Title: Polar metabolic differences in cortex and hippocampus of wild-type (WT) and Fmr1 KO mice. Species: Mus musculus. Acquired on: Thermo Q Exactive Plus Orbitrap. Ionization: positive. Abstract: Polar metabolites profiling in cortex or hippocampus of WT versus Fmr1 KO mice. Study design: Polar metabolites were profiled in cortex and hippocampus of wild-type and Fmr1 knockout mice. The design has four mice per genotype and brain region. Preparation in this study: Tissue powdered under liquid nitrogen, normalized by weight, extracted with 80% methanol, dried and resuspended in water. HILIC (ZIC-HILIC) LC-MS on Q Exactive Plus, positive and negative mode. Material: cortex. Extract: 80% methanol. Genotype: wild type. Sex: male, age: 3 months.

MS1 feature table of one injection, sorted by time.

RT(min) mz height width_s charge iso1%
2.57 115.054 3.4e4 7 - -
2.60 154.086 1.3e5 36 - -
2.60 204.069 1.3e5 61 - -
2.60 255.065 9.5e4 26 - -
2.60 230.248 2.9e4 6 - -
2.62 122.081 2.4e5 42 - -
2.62 933.506 4.1e4 22 - -
2.62 806.568 3.4e4 7 - -
2.62 146.063 3.1e4 9 - -
2.64 100.076 4.1e5 28 - -
2.64 150.091 4.8e4 10 - -
2.64 111.117 4.2e4 7 - -
2.64 567.554 3.9e4 16 - -
2.64 201.123 3.7e4 13 - -
2.64 314.269 3.7e4 7 - -
2.64 242.175 3.5e4 12 - -
2.64 853.802 3.3e4 12 - -
2.67 206.139 1.6e5 39 - -
2.67 233.059 6.0e4 35 - -
2.67 139.050 5.0e4 41 - -
2.67 371.192 4.5e4 17 - -
2.67 302.196 4.5e4 25 - -
2.67 189.123 3.6e4 10 - -
2.67 166.098 3.3e4 15 - -
2.69 116.053 5.9e4 36 - -
2.69 253.216 4.6e4 36 - -
2.69 354.409 4.4e4 20 - -
2.69 261.121 4.1e4 16 - -
2.69 218.211 3.5e4 13 - -
2.69 316.187 3.5e4 16 - -
2.69 132.066 3.3e4 9 - -
2.72 142.086 1.1e5 51 - -
2.72 128.954 6.0e4 29 - -
2.74 187.097 5.2e4 36 - -
2.74 202.107 5.2e4 30 - -
2.74 312.362 5.1e4 13 - -
2.74 278.248 4.5e4 14 - -
2.74 174.058 4.2e4 33 - -
2.74 253.118 4.1e4 15 - -
2.76 103.956 5.9e5 6 - -
